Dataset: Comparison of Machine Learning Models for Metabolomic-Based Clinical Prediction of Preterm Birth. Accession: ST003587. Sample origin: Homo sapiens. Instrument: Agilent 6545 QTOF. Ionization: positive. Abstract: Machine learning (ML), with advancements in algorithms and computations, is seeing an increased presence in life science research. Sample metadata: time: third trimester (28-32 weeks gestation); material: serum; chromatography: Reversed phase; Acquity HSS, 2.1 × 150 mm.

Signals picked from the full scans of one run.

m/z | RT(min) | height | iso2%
565.318 | 6.33 | 7.3e2 | -
640.394 | 6.34 | 7.9e2 | -
683.417 | 6.34 | 1.7e3 | -
326.982 | 6.34 | 5.9e2 | -
235.130 | 6.35 | 3.7e3 | -
363.216 | 6.35 | 1.1e3 | -
353.203 | 6.35 | 1.5e3 | -
208.076 | 6.36 | 1.7e3 | -
323.146 | 6.36 | 8.5e2 | -
209.115 | 6.37 | 2.5e3 | -
399.178 | 6.38 | 8.9e2 | -
235.094 | 6.39 | 2.4e3 | -
252.157 | 6.39 | 1.3e3 | -
609.344 | 6.39 | 6.0e2 | -
299.146 | 6.39 | 1.2e3 | -
222.146 | 6.40 | 1.8e3 | -
197.115 | 6.40 | 6.0e2 | -
375.718 | 6.40 | 5.7e2 | -
279.156 | 6.40 | 3.4e3 | -
190.086 | 6.40 | 1.1e3 | -
130.066 | 6.40 | 5.5e2 | -
242.115 | 6.41 | 7.1e2 | -
357.188 | 6.41 | 3.7e3 | -
265.141 | 6.41 | 1.4e3 | -
157.077 | 6.41 | 1.0e3 | -
351.177 | 6.42 | 1.1e3 | -
727.443 | 6.42 | 7.8e2 | -
212.037 | 6.42 | 6.0e2 | -
255.193 | 6.42 | 1.6e3 | -
252.123 | 6.43 | 4.0e3 | -
337.162 | 6.44 | 1.9e3 | -
397.229 | 6.44 | 1.4e3 | -
121.089 | 6.44 | 7.8e2 | -
122.097 | 6.44 | 3.2e3 | -
375.217 | 6.44 | 1.5e3 | -
329.156 | 6.44 | 8.9e2 | -
265.104 | 6.44 | 8.0e2 | -
191.104 | 6.45 | 4.0e3 | -
243.157 | 6.45 | 2.0e3 | -
81.521 | 6.45 | 1.8e3 | -
367.268 | 6.45 | 7.0e2 | -
311.182 | 6.46 | 6.9e2 | -
341.193 | 6.46 | 6.8e2 | -
297.167 | 6.46 | 6.6e2 | -
195.099 | 6.47 | 1.9e3 | -
397.731 | 6.47 | 6.6e2 | -
250.141 | 6.47 | 6.0e2 | -
241.178 | 6.48 | 7.1e2 | -
246.243 | 6.49 | 4.0e3 | -
433.276 | 6.49 | 2.7e3 | -
419.243 | 6.49 | 1.4e3 | -
241.104 | 6.49 | 8.5e2 | -
268.224 | 6.49 | 6.6e2 | -
434.279 | 6.50 | 5.6e2 | -
107.086 | 6.51 | 6.3e2 | -
238.178 | 6.52 | 2.1e3 | -
214.144 | 6.52 | 7.7e2 | -
339.177 | 6.52 | 5.8e2 | -
477.302 | 6.52 | 3.8e3 | -
302.032 | 6.52 | 1.4e3 | -
441.255 | 6.52 | 1.0e3 | -
304.028 | 6.53 | 8.6e2 | -
309.130 | 6.53 | 7.5e2 | -
403.229 | 6.54 | 2.0e3 | -
219.174 | 6.54 | 9.1e2 | -
314.232 | 6.54 | 6.1e2 | -
432.256 | 6.55 | 1.8e3 | -
522.332 | 6.56 | 1.0e3 | -
291.120 | 6.56 | 5.7e2 | -
297.130 | 6.56 | 1.9e3 | -
259.131 | 6.57 | 5.7e2 | -
267.120 | 6.58 | 3.6e3 | -
219.099 | 6.58 | 1.2e3 | -
347.159 | 6.58 | 6.9e2 | -
463.270 | 6.58 | 6.7e2 | -
294.168 | 6.58 | 6.4e2 | -
227.104 | 6.59 | 8.9e2 | -
253.141 | 6.59 | 3.6e3 | -
122.096 | 6.60 | 3.1e3 | -
263.125 | 6.60 | 3.1e3 | -
144.138 | 6.60 | 2.1e3 | -
193.120 | 6.60 | 2.1e3 | -
208.133 | 6.60 | 6.6e2 | -
311.110 | 6.61 | 1.3e3 | -
273.110 | 6.61 | 8.2e2 | -
206.117 | 6.61 | 7.6e2 | -
211.133 | 6.61 | 6.3e2 | -
160.112 | 6.61 | 7.8e2 | -
178.122 | 6.61 | 6.8e2 | -
261.169 | 6.62 | 2.0e3 | -
387.235 | 6.62 | 1.8e3 | -
305.134 | 6.62 | 1.3e3 | -
287.183 | 6.62 | 1.1e3 | -
170.576 | 6.62 | 1.1e3 | -
243.159 | 6.62 | 2.3e3 | -
285.166 | 6.62 | 2.2e3 | -
263.161 | 6.63 | 3.9e3 | -
331.209 | 6.63 | 1.6e3 | -
214.144 | 6.63 | 9.8e2 | -
566.358 | 6.63 | 1.2e3 | -
285.130 | 6.65 | 3.9e3 | -
369.142 | 6.66 | 6.2e2 | -
401.167 | 6.67 | 2.1e3 | -
109.101 | 6.67 | 1.8e3 | -
142.563 | 6.67 | 1.3e3 | -
289.096 | 6.67 | 7.8e2 | -
227.126 | 6.68 | 1.3e3 | -
131.002 | 6.68 | 6.9e2 | -
183.102 | 6.69 | 3.6e3 | -
205.084 | 6.70 | 1.2e3 | -
360.713 | 6.70 | 7.1e2 | -
123.081 | 6.70 | 2.0e3 | -
170.154 | 6.70 | 1.0e3 | -
313.161 | 6.71 | 3.9e3 | -
653.407 | 6.71 | 3.3e3 | -
132.004 | 6.71 | 1.4e3 | -
697.433 | 6.72 | 2.0e3 | -
248.128 | 6.72 | 5.6e2 | -
271.115 | 6.72 | 2.1e3 | -
375.235 | 6.72 | 2.0e3 | -
535.308 | 6.73 | 6.3e2 | -
399.161 | 6.73 | 1.5e3 | -
265.177 | 6.73 | 8.7e2 | -
382.726 | 6.74 | 9.9e2 | -
253.178 | 6.75 | 7.4e2 | -
208.133 | 6.75 | 1.7e3 | -
360.211 | 6.76 | 1.7e3 | -
301.161 | 6.76 | 6.7e2 | -
579.334 | 6.76 | 5.5e2 | -
269.172 | 6.76 | 7.8e2 | -
382.225 | 6.77 | 2.3e3 | -
741.459 | 6.77 | 1.1e3 | -
297.130 | 6.77 | 1.2e3 | -
261.109 | 6.78 | 3.8e3 | -
237.146 | 6.78 | 3.3e3 | -
177.089 | 6.78 | 9.5e2 | -
257.172 | 6.78 | 6.6e2 | -
785.485 | 6.78 | 5.9e2 | -
226.974 | 6.79 | 1.1e3 | -
419.260 | 6.79 | 9.2e2 | -
404.237 | 6.79 | 2.2e3 | -
334.237 | 6.79 | 1.9e3 | -
193.120 | 6.79 | 1.3e3 | -
251.125 | 6.80 | 1.9e3 | -
131.541 | 6.81 | 6.3e2 | -
112.059 | 6.81 | 5.9e2 | -
267.120 | 6.81 | 2.1e3 | -
426.251 | 6.81 | 2.0e3 | -
155.107 | 6.82 | 6.2e2 | -
231.099 | 6.82 | 1.5e3 | -
126.549 | 6.82 | 7.8e2 | -
217.082 | 6.82 | 7.2e2 | -
210.146 | 6.83 | 2.0e3 | -
345.187 | 6.83 | 6.4e2 | -
234.111 | 6.83 | 5.9e2 | -
188.165 | 6.84 | 8.0e2 | -
235.094 | 6.84 | 5.8e2 | -
311.146 | 6.84 | 1.3e3 | -
213.112 | 6.84 | 8.1e2 | -
463.286 | 6.85 | 6.7e2 | -
219.174 | 6.86 | 8.3e2 | -
448.264 | 6.86 | 1.7e3 | -
186.957 | 6.86 | 7.7e2 | -
68.993 | 6.87 | 2.5e3 | -
91.007 | 6.87 | 5.6e2 | -
470.277 | 6.88 | 1.4e3 | -
205.120 | 6.88 | 3.5e3 | -
315.177 | 6.88 | 2.6e3 | -
264.158 | 6.88 | 1.8e3 | -
242.175 | 6.88 | 6.7e2 | -
347.159 | 6.88 | 5.5e2 | -
389.214 | 6.89 | 8.9e2 | -
369.141 | 6.89 | 2.7e3 | -
323.182 | 6.89 | 8.8e2 | -
259.054 | 6.90 | 1.1e3 | -
492.289 | 6.91 | 1.1e3 | -
301.198 | 6.91 | 2.8e3 | -
447.271 | 6.91 | 7.1e2 | -
255.166 | 6.91 | 6.3e2 | -
219.098 | 6.91 | 6.3e2 | -
319.118 | 6.91 | 5.7e2 | -
230.175 | 6.92 | 3.0e3 | -
125.096 | 6.92 | 2.0e3 | -
271.151 | 6.92 | 1.9e3 | -
142.056 | 6.92 | 1.1e3 | -
137.096 | 6.92 | 9.0e2 | -
223.130 | 6.92 | 8.7e2 | -
202.120 | 6.92 | 7.6e2 | -
241.075 | 6.92 | 4.3e3 | -
449.211 | 6.92 | 3.4e3 | -
222.102 | 6.92 | 2.5e3 | -
132.549 | 6.92 | 1.5e3 | -
157.122 | 6.92 | 1.5e3 | -
282.101 | 6.92 | 1.1e3 | -
302.044 | 6.92 | 8.6e2 | -
287.080 | 6.92 | 8.5e2 | -
257.047 | 6.92 | 7.2e2 | -
180.138 | 6.92 | 6.9e2 | -
107.085 | 6.92 | 6.1e2 | -
203.128 | 6.93 | 2.2e3 | -
443.194 | 6.93 | 1.6e3 | -
298.073 | 6.93 | 1.5e3 | -
153.091 | 6.93 | 9.8e2 | -
289.141 | 6.93 | 8.0e2 | -
112.036 | 6.93 | 6.6e2 | -
149.540 | 6.93 | 7.2e2 | -
514.303 | 6.93 | 6.9e2 | -
226.180 | 6.94 | 3.0e3 | -
244.190 | 6.94 | 2.8e3 | -
291.120 | 6.94 | 1.1e3 | -
212.020 | 6.94 | 1.0e3 | -
255.161 | 6.94 | 5.8e2 | -
223.094 | 6.94 | 1.5e3 | -
219.138 | 6.96 | 6.3e2 | -
423.198 | 6.96 | 9.6e2 | -
158.154 | 6.97 | 1.3e3 | -
433.240 | 6.97 | 6.9e2 | -
279.039 | 6.97 | 1.7e3 | -
355.208 | 6.97 | 1.3e3 | -
323.146 | 6.97 | 7.7e2 | -
147.031 | 6.97 | 6.0e2 | -
279.120 | 6.98 | 1.1e3 | -
256.130 | 6.98 | 6.8e2 | -
193.120 | 6.99 | 1.1e3 | -
313.161 | 6.99 | 7.6e2 | -
316.247 | 7.00 | 1.6e3 | -
142.976 | 7.00 | 6.5e2 | -
265.104 | 7.00 | 9.3e2 | -
328.247 | 7.00 | 5.7e2 | -
169.086 | 7.02 | 2.0e3 | -
209.151 | 7.02 | 1.2e3 | -
259.130 | 7.02 | 8.3e2 | -
123.116 | 7.02 | 7.9e2 | -
167.107 | 7.02 | 7.3e2 | -
284.185 | 7.03 | 5.9e2 | -
121.101 | 7.03 | 7.3e2 | -
241.142 | 7.03 | 6.0e2 | -
207.099 | 7.03 | 6.0e2 | -
186.149 | 7.04 | 9.0e2 | -
139.112 | 7.04 | 5.7e2 | -
265.141 | 7.04 | 2.0e3 | -
61.008 | 7.05 | 2.1e3 | -
337.197 | 7.05 | 1.1e3 | -
211.133 | 7.05 | 7.6e2 | -
96.961 | 7.06 | 5.9e2 | -
313.198 | 7.07 | 9.7e2 | -
292.152 | 7.07 | 8.4e2 | -
381.187 | 7.07 | 6.0e2 | -
249.146 | 7.07 | 1.9e3 | -
442.336 | 7.07 | 6.0e2 | -
579.370 | 7.08 | 2.6e3 | -
221.115 | 7.08 | 8.7e2 | -
107.967 | 7.08 | 5.5e2 | -
623.396 | 7.09 | 2.8e3 | -
291.120 | 7.09 | 2.6e3 | -
535.344 | 7.09 | 1.7e3 | -
253.104 | 7.10 | 3.1e3 | -
251.125 | 7.10 | 2.9e3 | -
491.317 | 7.10 | 1.4e3 | -
580.373 | 7.10 | 7.6e2 | -
236.162 | 7.10 | 1.2e3 | -
251.162 | 7.11 | 1.1e3 | -
285.203 | 7.11 | 8.1e2 | -
667.422 | 7.12 | 2.8e3 | -
624.399 | 7.12 | 8.9e2 | -
101.950 | 7.12 | 7.8e2 | -
367.721 | 7.12 | 5.7e2 | -
253.177 | 7.13 | 1.9e3 | -
461.271 | 7.13 | 1.6e3 | -
171.138 | 7.13 | 6.3e2 | -
712.452 | 7.13 | 5.7e2 | -
153.128 | 7.13 | 8.9e2 | -
389.233 | 7.14 | 2.5e3 | -
490.297 | 7.14 | 1.9e3 | -
367.219 | 7.14 | 1.6e3 | -
269.136 | 7.14 | 1.2e3 | -
90.008 | 7.14 | 9.3e2 | -
408.767 | 7.14 | 6.1e2 | -
341.193 | 7.14 | 3.9e3 | -
711.449 | 7.14 | 1.9e3 | -
433.760 | 7.15 | 9.8e2 | -
411.245 | 7.15 | 2.5e3 | -
755.474 | 7.15 | 1.1e3 | -
142.042 | 7.15 | 9.3e2 | -
117.070 | 7.15 | 7.8e2 | -
163.075 | 7.16 | 3.3e3 | -
145.065 | 7.16 | 1.1e3 | -
292.188 | 7.16 | 1.0e3 | -
270.206 | 7.16 | 7.6e2 | -
205.120 | 7.16 | 4.3e3 | -
423.200 | 7.16 | 7.9e2 | -
433.259 | 7.17 | 2.4e3 | -
376.127 | 7.18 | 6.3e2 | -
259.062 | 7.18 | 5.7e2 | -
185.570 | 7.18 | 2.4e3 | -
171.101 | 7.18 | 2.0e3 | -
125.096 | 7.18 | 1.8e3 | -
615.308 | 7.18 | 1.0e3 | -
203.094 | 7.18 | 7.3e2 | -
329.104 | 7.19 | 3.5e3 | 16
227.059 | 7.19 | 3.1e3 | -
239.164 | 7.19 | 2.6e3 | -
263.161 | 7.19 | 2.3e3 | -
455.271 | 7.19 | 2.2e3 | -
603.280 | 7.19 | 2.1e3 | 19
328.097 | 7.19 | 1.7e3 | -
382.144 | 7.19 | 1.2e3 | -
292.211 | 7.19 | 1.1e3 | -
602.274 | 7.19 | 1.1e3 | -
369.122 | 7.19 | 8.8e2 | -
609.291 | 7.19 | 8.3e2 | -
221.154 | 7.19 | 8.1e2 | -
799.501 | 7.19 | 7.8e2 | -
320.183 | 7.19 | 7.2e2 | -
370.129 | 7.19 | 7.0e2 | -
165.056 | 7.19 | 6.4e2 | -
284.057 | 7.19 | 5.9e2 | -
889.484 | 7.19 | 5.5e2 | -
359.137 | 7.19 | 2.8e3 | -
158.154 | 7.19 | 2.3e3 | -
301.198 | 7.19 | 1.2e3 | -
169.595 | 7.19 | 6.7e2 | -
452.794 | 7.19 | 5.8e2 | -
354.158 | 7.19 | 5.7e2 | -
373.219 | 7.20 | 2.1e3 | -
477.786 | 7.20 | 9.0e2 | -
455.773 | 7.20 | 1.1e3 | -
366.216 | 7.20 | 5.4e2 | -
321.166 | 7.21 | 1.5e3 | -
389.244 | 7.21 | 1.8e3 | -
353.193 | 7.21 | 8.1e2 | -
300.198 | 7.21 | 7.3e2 | -
499.297 | 7.22 | 1.6e3 | -
477.293 | 7.23 | 1.8e3 | -
223.096 | 7.23 | 8.7e2 | -
285.167 | 7.23 | 7.6e2 | -
252.635 | 7.23 | 7.3e2 | -
466.314 | 7.23 | 1.8e3 | -
488.299 | 7.23 | 1.8e3 | -
521.320 | 7.23 | 1.1e3 | -
181.086 | 7.23 | 8.8e2 | -
543.324 | 7.23 | 8.3e2 | -
521.812 | 7.24 | 7.2e2 | -
478.351 | 7.25 | 7.5e2 | -
263.124 | 7.25 | 2.8e3 | -
531.283 | 7.25 | 6.0e2 | -
375.221 | 7.25 | 5.6e2 | -
266.146 | 7.26 | 2.6e3 | -
188.000 | 7.26 | 2.5e3 | -
127.112 | 7.26 | 2.1e3 | -
170.084 | 7.26 | 1.2e3 | -
347.208 | 7.26 | 1.1e3 | -
320.101 | 7.26 | 1.1e3 | -
175.080 | 7.26 | 5.9e2 | -
241.141 | 7.26 | 2.2e3 | -
219.159 | 7.26 | 2.0e3 | -
291.156 | 7.26 | 1.8e3 | -
327.141 | 7.26 | 1.6e3 | -
313.096 | 7.26 | 9.9e2 | -
172.028 | 7.26 | 9.5e2 | -
57.069 | 7.26 | 9.3e2 | -
109.101 | 7.26 | 8.8e2 | -
217.120 | 7.26 | 7.1e2 | -
246.119 | 7.26 | 5.9e2 | -
543.825 | 7.26 | 5.5e2 | -
131.002 | 7.27 | 2.3e3 | -
345.224 | 7.27 | 2.0e3 | -
255.114 | 7.27 | 1.2e3 | -
150.072 | 7.27 | 8.5e2 | -
339.177 | 7.27 | 6.0e2 | -
565.337 | 7.28 | 6.6e2 | -
440.248 | 7.28 | 5.5e2 | -
309.167 | 7.29 | 1.9e3 | -
445.276 | 7.29 | 1.7e3 | -
209.115 | 7.29 | 2.2e3 | -
266.179 | 7.30 | 1.1e3 | -
335.182 | 7.30 | 7.1e2 | -
219.174 | 7.30 | 7.2e2 | -
418.235 | 7.30 | 6.7e2 | -
389.250 | 7.31 | 3.7e3 | -
433.275 | 7.32 | 2.6e3 | -
462.262 | 7.32 | 5.9e2 | -
268.264 | 7.34 | 5.9e2 | -
185.154 | 7.34 | 1.0e3 | -
255.157 | 7.35 | 2.1e3 | -
167.143 | 7.35 | 1.5e3 | -
351.177 | 7.35 | 1.3e3 | -
159.554 | 7.35 | 1.0e3 | -
123.116 | 7.35 | 8.4e2 | -
279.192 | 7.35 | 7.4e2 | -
132.567 | 7.35 | 6.2e2 | -
239.127 | 7.35 | 3.1e3 | -
337.198 | 7.35 | 7.9e2 | -
247.131 | 7.35 | 7.2e2 | -
69.994 | 7.35 | 5.7e2 | -
163.075 | 7.36 | 2.7e3 | -
319.149 | 7.36 | 1.9e3 | -
275.124 | 7.36 | 9.3e2 | -
247.094 | 7.36 | 8.3e2 | -
156.578 | 7.36 | 6.7e2 | -
